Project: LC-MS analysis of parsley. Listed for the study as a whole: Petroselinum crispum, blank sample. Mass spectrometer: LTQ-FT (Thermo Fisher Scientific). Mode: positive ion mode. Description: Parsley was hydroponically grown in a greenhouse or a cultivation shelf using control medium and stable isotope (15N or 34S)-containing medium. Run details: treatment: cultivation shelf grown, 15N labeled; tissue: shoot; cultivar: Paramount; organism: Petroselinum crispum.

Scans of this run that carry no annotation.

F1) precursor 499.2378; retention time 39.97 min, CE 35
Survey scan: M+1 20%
#,m/z,int
1,491.9882,33
2,482.2692,100
3,481.4905,43
4,470.2161,27
5,454.6980,30
6,418.9240,28
7,339.3294,29
8,338.1479,50
9,308.2067,37
10,182.9455,30

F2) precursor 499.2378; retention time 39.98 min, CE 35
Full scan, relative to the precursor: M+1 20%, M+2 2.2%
#,m/z,int
1,481.1704,98
2,480.3325,46
3,338.9779,100
4,337.3175,24
5,322.7894,43
6,320.8118,84
7,183.0788,86
8,165.0573,21
9,160.9997,73
10,143.0578,45

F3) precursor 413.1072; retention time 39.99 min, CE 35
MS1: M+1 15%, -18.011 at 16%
#,m/z,int
1,395.1307,100
2,394.4853,20
3,377.1222,15
4,327.2613,9
5,309.2503,36
6,251.1892,5

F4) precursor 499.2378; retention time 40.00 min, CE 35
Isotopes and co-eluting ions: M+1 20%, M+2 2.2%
#,m/z,int
1,491.4109,32
2,482.2602,100
3,478.7233,21
4,477.8638,16
5,442.2292,22
6,339.4154,25
7,336.0742,19
8,308.2011,55
9,207.1990,19
10,165.0244,17

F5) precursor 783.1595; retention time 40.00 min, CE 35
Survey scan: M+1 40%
#,m/z,int
1,765.3501,5
2,577.2123,4
3,535.1570,100
4,517.1920,8
5,329.1905,6
6,287.1724,28

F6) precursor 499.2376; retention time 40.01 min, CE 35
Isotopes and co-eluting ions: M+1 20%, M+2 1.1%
#,m/z,int
1,481.1973,100
2,480.3989,49
3,339.0479,65
4,322.6711,29
5,321.0988,57
6,232.1785,21
7,183.1098,48
8,173.0844,20
9,161.0360,50
10,142.9554,27

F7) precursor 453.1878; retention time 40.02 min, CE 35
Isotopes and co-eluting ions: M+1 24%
#,m/z,int
1,409.2993,7
2,307.2769,6
3,289.1624,100
4,271.2184,36
5,145.0989,11

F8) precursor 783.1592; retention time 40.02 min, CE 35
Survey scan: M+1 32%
#,m/z,int
1,765.2267,5
2,535.1263,100
3,517.1670,9
4,329.2041,7
5,287.1601,27

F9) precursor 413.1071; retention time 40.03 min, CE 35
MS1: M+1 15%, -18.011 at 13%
#,m/z,int
1,395.0478,100
2,377.1122,11
3,327.2995,7
4,309.1295,27

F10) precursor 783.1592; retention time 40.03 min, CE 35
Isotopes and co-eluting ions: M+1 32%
#,m/z,int
1,765.1990,7
2,577.1663,6
3,559.2320,5
4,536.2434,10
5,535.1600,100
6,517.2081,10
7,329.1448,6
8,287.1041,24

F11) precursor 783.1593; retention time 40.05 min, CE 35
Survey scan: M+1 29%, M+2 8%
#,m/z,int
1,765.3017,5
2,577.1906,5
3,535.1790,100
4,517.2706,8
5,329.1190,5
6,287.0894,30

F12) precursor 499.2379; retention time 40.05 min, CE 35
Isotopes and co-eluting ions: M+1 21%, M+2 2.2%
#,m/z,int
1,481.2007,100
2,480.3731,38
3,338.8966,67
4,322.9517,45
5,320.7851,78
6,232.1266,28
7,183.0192,36
8,173.1732,25
9,160.9010,65
10,143.0306,30

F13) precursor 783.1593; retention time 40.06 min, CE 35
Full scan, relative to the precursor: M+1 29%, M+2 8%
#,m/z,int
1,765.1254,6
2,577.1966,6
3,535.1686,100
4,517.2571,9
5,329.2047,6
6,287.1046,24

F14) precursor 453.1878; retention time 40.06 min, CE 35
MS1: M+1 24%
#,m/z,int
1,409.2870,6
2,307.2393,5
3,289.1282,100
4,271.1263,33
5,144.9938,13

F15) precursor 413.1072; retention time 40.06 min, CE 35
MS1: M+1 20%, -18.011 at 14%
#,m/z,int
1,395.0124,100
2,377.0415,9
3,369.1881,5
4,327.1770,4
5,309.2139,20

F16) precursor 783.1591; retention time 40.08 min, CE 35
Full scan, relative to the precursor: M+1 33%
#,m/z,int
1,765.1450,5
2,577.1756,4
3,535.2425,100
4,517.2744,7
5,329.1700,5
6,287.0714,31

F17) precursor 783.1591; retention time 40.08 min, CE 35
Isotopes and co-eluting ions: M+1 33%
#,m/z,int
1,765.1732,8
2,577.1209,6
3,559.2368,4
4,536.1697,10
5,535.1295,100
6,517.1684,9
7,329.1103,8
8,287.0921,27

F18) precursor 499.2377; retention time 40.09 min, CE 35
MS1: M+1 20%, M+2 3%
#,m/z,int
1,481.4102,100
2,480.4786,34
3,339.0341,29
4,337.2956,26
5,320.7943,57
6,318.9949,17
7,232.1988,31
8,173.1789,32
9,160.9471,45
10,143.0363,19

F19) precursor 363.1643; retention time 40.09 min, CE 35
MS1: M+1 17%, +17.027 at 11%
#,m/z,int
1,345.1777,100
2,201.0856,4
3,183.0570,10

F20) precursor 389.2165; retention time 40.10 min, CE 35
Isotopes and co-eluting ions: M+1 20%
#,m/z,int
1,371.2459,5
2,226.9922,30
3,209.0618,100
4,191.1863,20
5,173.1574,5
6,163.1646,6
7,148.9993,8

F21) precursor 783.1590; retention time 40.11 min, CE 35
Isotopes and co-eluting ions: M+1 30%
#,m/z,int
1,765.2658,4
2,577.2400,5
3,535.1741,100
4,517.2482,7
5,329.1210,5
6,287.1636,29

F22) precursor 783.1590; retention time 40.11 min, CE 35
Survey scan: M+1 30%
#,m/z,int
1,765.1970,7
2,577.2061,5
3,536.2559,12
4,535.1496,100
5,517.1843,9
6,329.1766,8
7,287.1236,29

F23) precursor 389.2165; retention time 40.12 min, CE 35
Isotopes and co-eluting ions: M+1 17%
#,m/z,int
1,371.0882,7
2,226.9528,35
3,209.0944,100
4,191.1702,24
5,173.0701,6
6,163.1399,6
7,148.9904,7
8,121.0495,4

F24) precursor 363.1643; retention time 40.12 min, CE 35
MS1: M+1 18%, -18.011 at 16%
#,m/z,int
1,345.1800,100
2,200.9207,5
3,183.0224,10

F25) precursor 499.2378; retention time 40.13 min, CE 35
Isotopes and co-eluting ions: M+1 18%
#,m/z,int
1,481.2263,100
2,480.4444,34
3,455.3826,23
4,338.9908,54
5,337.1140,29
6,322.7077,21
7,320.9930,48
8,232.2108,39
9,173.0617,27
10,161.0110,37

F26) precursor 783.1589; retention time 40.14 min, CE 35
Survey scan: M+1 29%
#,m/z,int
1,577.1483,5
2,535.1453,100
3,517.2364,6
4,329.1461,5
5,287.0995,31

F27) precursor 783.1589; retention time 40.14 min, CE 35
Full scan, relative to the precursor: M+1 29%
#,m/z,int
1,765.1682,6
2,577.1125,7
3,536.2127,6
4,535.1279,100
5,517.1778,9
6,329.1281,7
7,287.0887,27

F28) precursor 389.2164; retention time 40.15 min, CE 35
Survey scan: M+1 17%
#,m/z,int
1,227.0816,26
2,209.0591,100
3,191.2047,23
4,173.0937,6
5,163.1883,7
6,149.1330,8

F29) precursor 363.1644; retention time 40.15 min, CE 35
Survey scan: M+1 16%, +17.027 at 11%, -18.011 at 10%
#,m/z,int
1,345.1382,100
2,182.8975,8

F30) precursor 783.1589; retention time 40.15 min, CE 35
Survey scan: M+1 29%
#,m/z,int
1,766.0680,10
2,578.2416,6
3,537.1499,10
4,536.1430,100
5,535.1484,42
6,518.2051,8
7,517.0955,5
8,329.1144,6
9,288.1052,16
10,287.1502,24

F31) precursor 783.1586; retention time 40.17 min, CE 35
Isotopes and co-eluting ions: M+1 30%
#,m/z,int
1,765.2137,4
2,535.1320,100
3,517.1838,8
4,329.1500,6
5,287.0935,33

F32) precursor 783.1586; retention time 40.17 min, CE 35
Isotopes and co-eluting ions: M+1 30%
#,m/z,int
1,765.1508,7
2,577.1452,6
3,536.2614,6
4,535.1617,100
5,517.2549,9
6,329.1430,5
7,287.0959,27

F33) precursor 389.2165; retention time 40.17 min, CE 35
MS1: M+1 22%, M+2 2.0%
#,m/z,int
1,371.1435,4
2,227.0537,32
3,209.0528,100
4,191.1514,24
5,173.1937,6
6,163.1268,6
7,149.0829,9
8,121.0216,4

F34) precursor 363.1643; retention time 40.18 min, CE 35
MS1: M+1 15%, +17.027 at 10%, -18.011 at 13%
#,m/z,int
1,345.1222,100
2,200.9024,6
3,183.0041,12

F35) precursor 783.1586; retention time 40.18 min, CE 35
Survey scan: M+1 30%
#,m/z,int
1,766.1068,8
2,578.2322,5
3,560.1862,5
4,537.2356,13
5,536.1826,100
6,535.1519,40
7,518.1918,11
8,329.1653,6
9,288.0969,20
10,287.1405,24

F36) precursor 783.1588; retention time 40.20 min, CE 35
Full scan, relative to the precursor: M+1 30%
#,m/z,int
1,577.1339,4
2,535.1718,100
3,517.2100,7
4,329.1547,6
5,287.1134,36

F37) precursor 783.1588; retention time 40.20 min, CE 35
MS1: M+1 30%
#,m/z,int
1,765.2476,5
2,577.1355,6
3,559.2173,4
4,536.1907,10
5,535.1610,100
6,517.1929,8
7,329.1951,6
8,287.1089,30

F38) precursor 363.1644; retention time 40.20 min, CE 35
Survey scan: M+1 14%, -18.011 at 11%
#,m/z,int
1,345.1198,100
2,201.0263,5
3,183.0293,12

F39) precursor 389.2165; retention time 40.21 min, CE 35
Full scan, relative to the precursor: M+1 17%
#,m/z,int
1,226.9005,36
2,209.0520,100
3,191.1112,22
4,173.0861,5
5,163.0800,7
6,149.1290,7
7,121.0833,4

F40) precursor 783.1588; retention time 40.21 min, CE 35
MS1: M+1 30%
#,m/z,int
1,767.2294,6
2,537.1996,58
3,536.2495,100
4,535.1552,49
5,518.2689,13
6,517.2789,7
7,330.2032,7
8,289.1510,8
9,288.1124,22
10,287.1402,39

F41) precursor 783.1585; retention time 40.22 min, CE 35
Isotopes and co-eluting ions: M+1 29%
#,m/z,int
1,765.0540,4
2,535.1335,100
3,517.2172,7
4,329.1758,6
5,287.1091,33

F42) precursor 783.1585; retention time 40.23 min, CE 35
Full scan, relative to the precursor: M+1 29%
#,m/z,int
1,765.2012,5
2,577.1628,6
3,559.1314,4
4,536.1313,11
5,535.1401,100
6,517.2115,11
7,329.1401,7
8,287.0911,28

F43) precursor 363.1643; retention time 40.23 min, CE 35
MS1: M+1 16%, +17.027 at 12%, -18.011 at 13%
#,m/z,int
1,345.1328,100
2,200.8915,6
3,183.0723,8

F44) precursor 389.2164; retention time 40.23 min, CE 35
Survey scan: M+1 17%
#,m/z,int
1,371.2033,4
2,227.0341,26
3,209.0736,100
4,191.1892,21
5,173.2152,5
6,163.1799,5
7,149.1178,7

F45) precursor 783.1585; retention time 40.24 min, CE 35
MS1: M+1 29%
#,m/z,int
1,766.1654,10
2,578.1725,6
3,537.1380,12
4,536.1895,100
5,535.2120,45
6,518.1847,9
7,517.1705,5
8,329.2184,6
9,288.0970,18
10,287.0800,26

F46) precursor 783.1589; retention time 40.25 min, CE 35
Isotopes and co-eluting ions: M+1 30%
#,m/z,int
1,765.2286,5
2,577.1785,4
3,535.2170,100
4,517.1813,8
5,329.1305,7
6,287.0931,34

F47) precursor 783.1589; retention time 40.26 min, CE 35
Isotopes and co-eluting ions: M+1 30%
#,m/z,int
1,765.1594,5
2,577.1065,5
3,536.1969,8
4,535.1695,100
5,517.1839,8
6,329.1254,6
7,287.1182,28

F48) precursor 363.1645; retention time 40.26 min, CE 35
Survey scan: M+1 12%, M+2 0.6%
#,m/z,int
1,345.1456,100
2,200.9102,5
3,183.0444,10

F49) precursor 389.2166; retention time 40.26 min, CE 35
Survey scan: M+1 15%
#,m/z,int
1,371.2853,5
2,226.8809,39
3,209.0612,100
4,191.0861,21
5,173.1039,7
6,163.1631,5
7,149.1155,8
8,121.0731,5

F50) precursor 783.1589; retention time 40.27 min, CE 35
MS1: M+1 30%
#,m/z,int
1,766.1982,8
2,578.0832,5
3,560.2768,5
4,537.1617,11
5,536.1671,100
6,535.1765,42
7,518.1359,9
8,329.1199,6
9,288.1033,18
10,287.0991,27

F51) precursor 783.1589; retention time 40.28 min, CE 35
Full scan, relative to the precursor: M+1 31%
#,m/z,int
1,765.2580,4
2,577.2504,5
3,535.1409,100
4,517.1539,8
5,329.1353,5
6,287.1013,37

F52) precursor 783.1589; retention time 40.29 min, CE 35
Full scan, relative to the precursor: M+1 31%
#,m/z,int
1,765.1582,6
2,577.1485,6
3,535.1656,100
4,517.1747,8
5,329.1268,6
6,287.0876,29

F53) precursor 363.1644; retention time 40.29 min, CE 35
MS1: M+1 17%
#,m/z,int
1,345.1362,100
2,200.9543,4
3,183.0135,9

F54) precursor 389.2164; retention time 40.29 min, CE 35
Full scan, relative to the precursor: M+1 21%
#,m/z,int
1,371.0424,11
2,227.1248,31
3,209.0485,100
4,191.1503,21
5,173.2078,7
6,163.1002,5
7,149.0401,8

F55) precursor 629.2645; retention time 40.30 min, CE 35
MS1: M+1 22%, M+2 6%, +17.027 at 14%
#,m/z,int
1,611.3669,53
2,610.3650,66
3,593.4189,20
4,592.5593,16
5,483.0516,56
6,465.0325,34
7,453.0594,100
8,447.2075,27
9,435.1394,75
10,417.1695,18

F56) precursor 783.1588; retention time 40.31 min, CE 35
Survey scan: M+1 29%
#,m/z,int
1,765.1446,5
2,577.1046,5
3,536.2817,6
4,535.1578,100
5,517.1812,9
6,329.1277,6
7,287.1110,32

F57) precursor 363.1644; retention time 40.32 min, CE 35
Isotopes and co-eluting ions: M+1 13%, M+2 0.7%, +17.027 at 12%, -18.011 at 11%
#,m/z,int
1,345.1306,100
2,200.9001,5
3,183.0387,9

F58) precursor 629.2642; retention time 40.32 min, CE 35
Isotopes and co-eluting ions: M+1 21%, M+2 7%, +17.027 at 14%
#,m/z,int
1,611.1879,78
2,610.4056,61
3,593.1620,28
4,585.3015,21
5,497.3575,20
6,483.1440,62
7,464.9645,35
8,453.1069,100
9,435.2626,61
10,417.1961,28

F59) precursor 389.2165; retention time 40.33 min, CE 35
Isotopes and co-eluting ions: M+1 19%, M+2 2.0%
#,m/z,int
1,372.1560,4
2,371.1797,14
3,357.1859,5
4,227.1474,31
5,209.0474,100
6,191.2091,20
7,173.1262,7
8,163.1694,7
9,149.1099,7

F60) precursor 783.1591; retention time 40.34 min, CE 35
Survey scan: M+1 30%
#,m/z,int
1,577.2285,4
2,535.1429,100
3,517.2116,8
4,329.0850,6
5,287.1210,38

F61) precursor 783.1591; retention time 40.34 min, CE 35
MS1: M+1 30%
#,m/z,int
1,765.1254,8
2,577.1880,6
3,559.3118,4
4,536.2574,6
5,535.1639,100
6,517.2054,10
7,329.1418,8
8,287.1019,34

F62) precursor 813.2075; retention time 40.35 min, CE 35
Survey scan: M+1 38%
#,m/z,int
1,781.4619,4
2,727.2194,13
3,681.1965,100
4,651.3602,8
5,637.1949,9
6,595.1600,17
7,565.3076,15
8,519.2478,10
9,433.1497,96
10,271.1661,76

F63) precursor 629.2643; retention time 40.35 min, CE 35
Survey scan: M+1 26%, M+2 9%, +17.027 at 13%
#,m/z,int
1,611.3491,62
2,610.3188,41
3,593.1290,33
4,497.4963,15
5,482.9976,69
6,465.1541,30
7,453.0867,91
8,435.2088,100
9,417.3039,30
10,307.0085,26

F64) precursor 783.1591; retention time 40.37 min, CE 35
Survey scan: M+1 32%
#,m/z,int
1,559.2442,4
2,535.1198,100
3,517.2304,8
4,329.1155,7
5,287.1026,45

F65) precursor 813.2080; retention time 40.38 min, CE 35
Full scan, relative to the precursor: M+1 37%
#,m/z,int
1,781.4879,5
2,727.2925,11
3,681.2963,100
4,651.1935,7
5,637.2405,9
6,595.2306,13
7,565.2576,30
8,519.1320,11
9,433.2249,96
10,271.0834,79

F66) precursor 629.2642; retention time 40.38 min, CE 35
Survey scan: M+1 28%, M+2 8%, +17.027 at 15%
#,m/z,int
1,611.2726,70
2,610.3178,35
3,593.0750,25
4,482.9672,67
5,465.0269,27
6,453.0968,100
7,447.1477,17
8,435.1013,75
9,417.1507,30
10,304.9542,16

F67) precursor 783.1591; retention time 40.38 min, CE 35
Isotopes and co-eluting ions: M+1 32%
#,m/z,int
1,765.1345,6
2,577.1711,5
3,559.2157,4
4,536.1503,8
5,535.1675,100
6,517.1608,9
7,329.1336,7
8,287.0904,45

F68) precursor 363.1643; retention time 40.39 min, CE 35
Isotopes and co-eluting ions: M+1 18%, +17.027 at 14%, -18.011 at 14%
#,m/z,int
1,345.1203,100
2,327.1903,8
3,200.8447,14
4,182.9377,21

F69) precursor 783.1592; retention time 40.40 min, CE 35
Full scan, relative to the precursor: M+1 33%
#,m/z,int
1,765.0891,5
2,577.1126,5
3,535.2115,100
4,517.2341,7
5,329.1033,7
6,287.1786,50

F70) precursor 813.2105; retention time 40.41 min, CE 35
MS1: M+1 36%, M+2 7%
#,m/z,int
1,727.2439,10
2,681.1931,100
3,651.2590,9
4,637.3127,7
5,595.2309,12
6,565.1683,50
7,519.1472,11
8,433.1705,94
9,317.1341,9
10,271.1026,70

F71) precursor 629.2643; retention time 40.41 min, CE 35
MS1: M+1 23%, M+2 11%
#,m/z,int
1,611.3231,80
2,610.4435,86
3,482.9455,64
4,464.9254,39
5,453.1843,92
6,452.5471,17
7,447.1479,15
8,435.1002,100
9,417.3192,26
10,307.0422,18

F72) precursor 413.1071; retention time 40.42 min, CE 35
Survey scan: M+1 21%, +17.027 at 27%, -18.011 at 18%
#,m/z,int
1,395.0344,100
2,377.2461,10

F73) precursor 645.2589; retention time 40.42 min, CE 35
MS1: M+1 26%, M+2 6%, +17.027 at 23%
#,m/z,int
1,627.2665,100
2,626.2597,27
3,609.5272,34
4,608.4399,10
5,601.6202,10
6,600.8181,10
7,559.0810,13
8,483.2859,16
9,479.2821,12
10,465.4160,18

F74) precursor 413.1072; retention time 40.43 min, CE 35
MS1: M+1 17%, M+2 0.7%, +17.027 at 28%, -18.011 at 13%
#,m/z,int
1,395.1089,100
2,394.4247,12
3,377.2295,10
4,146.9973,4

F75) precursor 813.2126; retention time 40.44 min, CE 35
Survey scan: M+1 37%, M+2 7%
#,m/z,int
1,727.1585,13
2,681.2678,98
3,651.2079,9
4,637.1367,9
5,595.2272,16
6,565.1581,100
7,519.2460,10
8,433.1847,91
9,317.1008,18
10,271.0683,71

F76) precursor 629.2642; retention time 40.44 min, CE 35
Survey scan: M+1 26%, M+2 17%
#,m/z,int
1,611.2642,76
2,610.3254,48
3,592.9020,30
4,482.9982,81
5,464.9929,43
6,453.0300,100
7,447.0693,22
8,435.3097,76
9,417.1364,31
10,288.9701,20

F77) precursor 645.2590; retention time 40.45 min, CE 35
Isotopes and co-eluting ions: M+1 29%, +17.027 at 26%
#,m/z,int
1,627.3735,100
2,626.3148,40
3,609.4525,36
4,598.9641,21
5,497.1240,9
6,483.4343,23
7,480.4558,14
8,468.4394,12
9,465.1436,10
10,298.6776,9

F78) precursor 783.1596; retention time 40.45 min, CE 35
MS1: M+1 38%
#,m/z,int
1,765.2961,7
2,559.2192,5
3,535.2304,100
4,517.2655,14
5,329.1904,8
6,287.1986,62

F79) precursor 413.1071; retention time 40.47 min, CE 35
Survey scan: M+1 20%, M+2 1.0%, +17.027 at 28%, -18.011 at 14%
#,m/z,int
1,395.0317,100
2,377.1964,11
3,359.0836,4
4,147.0441,5

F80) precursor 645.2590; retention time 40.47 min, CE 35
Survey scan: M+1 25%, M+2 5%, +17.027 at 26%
#,m/z,int
1,629.0282,13
2,627.2953,100
3,626.3071,56
4,613.2618,12
5,609.2530,33
6,608.2425,16
7,559.1956,12
8,483.3895,27
9,469.4517,17
10,465.2713,18

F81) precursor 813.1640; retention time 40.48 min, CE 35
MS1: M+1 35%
#,m/z,int
1,727.2243,8
2,681.2147,56
3,637.1927,7
4,595.1522,9
5,565.2111,100
6,547.2718,8
7,433.1681,60
8,359.1517,6
9,317.1028,16
10,271.1026,45

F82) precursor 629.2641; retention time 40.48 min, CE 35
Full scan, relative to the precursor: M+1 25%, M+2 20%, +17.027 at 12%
#,m/z,int
1,611.3286,61
2,610.3679,51
3,593.3287,20
4,592.1921,14
5,483.0279,61
6,465.1212,33
7,452.9367,94
8,435.0803,100
9,307.0519,14
10,288.9418,17

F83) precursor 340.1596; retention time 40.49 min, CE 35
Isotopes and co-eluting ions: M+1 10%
#,m/z,int
1,304.9974,100
2,304.3583,16
3,287.0291,20
4,249.1010,11
5,231.0327,35
6,126.9609,4

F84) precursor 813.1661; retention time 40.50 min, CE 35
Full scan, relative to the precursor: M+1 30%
#,m/z,int
1,795.2335,6
2,727.2050,5
3,681.3079,36
4,607.1717,6
5,565.2039,100
6,547.1961,9
7,433.1247,32
8,359.0828,5
9,317.0961,20
10,271.1462,28

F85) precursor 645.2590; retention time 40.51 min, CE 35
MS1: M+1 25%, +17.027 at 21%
#,m/z,int
1,627.3715,100
2,626.2621,41
3,617.3741,13
4,614.8810,21
5,609.4542,34
6,608.5844,13
7,601.1874,28
8,557.4290,14
9,538.8276,19
10,507.2101,14

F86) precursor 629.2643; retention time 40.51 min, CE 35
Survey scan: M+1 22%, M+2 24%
#,m/z,int
1,611.1542,95
2,610.2836,100
3,593.1438,34
4,585.2702,32
5,482.8945,59
6,464.9923,46
7,452.9541,98
8,435.0941,84
9,417.3237,34
10,307.0251,25

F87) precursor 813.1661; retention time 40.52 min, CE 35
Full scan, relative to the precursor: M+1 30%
#,m/z,int
1,795.1525,6
2,681.1710,27
3,607.1769,5
4,565.2015,100
5,547.2485,7
6,433.1399,25
7,359.1448,5
8,317.1046,15
9,271.0923,18

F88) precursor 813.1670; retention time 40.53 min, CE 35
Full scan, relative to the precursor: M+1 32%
#,m/z,int
1,795.1863,6
2,681.2139,21
3,607.1292,5
4,565.2352,100
5,547.2763,9
6,433.2581,21
7,359.1997,5
8,317.2096,19
9,271.1751,17

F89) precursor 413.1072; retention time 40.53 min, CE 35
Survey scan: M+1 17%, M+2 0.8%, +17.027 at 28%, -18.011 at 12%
#,m/z,int
1,395.0085,100
2,377.0498,10
3,147.0565,4

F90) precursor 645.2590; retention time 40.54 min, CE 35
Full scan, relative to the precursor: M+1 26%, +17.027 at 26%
#,m/z,int
1,627.4128,100
2,626.3726,58
3,621.9092,23
4,609.4233,29
5,601.3745,33
6,557.4286,22
7,553.1382,13
8,539.4391,20
9,479.2768,17
10,465.1693,18

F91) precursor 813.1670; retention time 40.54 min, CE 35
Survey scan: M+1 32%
#,m/z,int
1,795.1313,6
2,681.2205,18
3,607.1956,6
4,565.1631,100
5,547.2599,6
6,433.1653,16
7,359.1920,5
8,317.0551,16
9,271.1122,13

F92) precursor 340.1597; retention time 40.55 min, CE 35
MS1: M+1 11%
#,m/z,int
1,305.0949,100
2,287.1495,23
3,248.8145,18
4,231.0078,41
5,126.8878,5

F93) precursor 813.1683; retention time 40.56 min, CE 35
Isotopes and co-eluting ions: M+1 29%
#,m/z,int
1,795.1628,6
2,681.1317,13
3,607.2180,5
4,565.1613,100
5,547.1618,8
6,433.1947,13
7,359.2289,6
8,317.1255,17
9,271.0985,11

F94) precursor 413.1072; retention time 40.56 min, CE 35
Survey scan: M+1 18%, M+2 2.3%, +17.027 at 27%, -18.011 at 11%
#,m/z,int
1,395.0595,100
2,394.3534,9
3,377.2663,11
4,147.0657,4

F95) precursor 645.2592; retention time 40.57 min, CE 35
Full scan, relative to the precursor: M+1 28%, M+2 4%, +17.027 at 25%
#,m/z,int
1,629.0596,15
2,627.3907,100
3,626.3580,58
4,609.5125,20
5,557.3809,17
6,553.1425,27
7,497.3154,17
8,482.5792,20
9,480.4569,17
10,465.2199,19

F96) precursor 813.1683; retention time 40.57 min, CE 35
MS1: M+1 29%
#,m/z,int
1,795.1621,6
2,681.2068,9
3,607.1304,5
4,565.1624,100
5,547.2552,7
6,433.2081,8
7,359.1602,5
8,317.1428,16
9,271.0839,7

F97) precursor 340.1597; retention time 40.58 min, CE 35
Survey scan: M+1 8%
#,m/z,int
1,305.0690,100
2,287.1233,23
3,248.8125,15
4,230.9927,36
5,207.1187,4
6,127.0149,4
7,104.9371,5

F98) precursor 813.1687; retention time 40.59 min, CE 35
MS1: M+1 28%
#,m/z,int
1,795.2145,5
2,681.2607,8
3,607.1748,5
4,565.1623,100
5,547.2570,8
6,433.2401,8
7,359.1386,6
8,317.0774,20
9,271.1765,6

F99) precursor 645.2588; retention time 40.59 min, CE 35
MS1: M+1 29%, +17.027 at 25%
#,m/z,int
1,627.3352,100
2,626.3154,72
3,601.3758,32
4,599.2901,22
5,557.3858,26
6,556.4918,28
7,539.5307,31
8,483.3319,32
9,482.3983,23
10,469.2905,23

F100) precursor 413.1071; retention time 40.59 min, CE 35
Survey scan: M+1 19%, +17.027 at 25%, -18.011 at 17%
#,m/z,int
1,395.1310,100
2,377.1317,15
3,147.0679,5
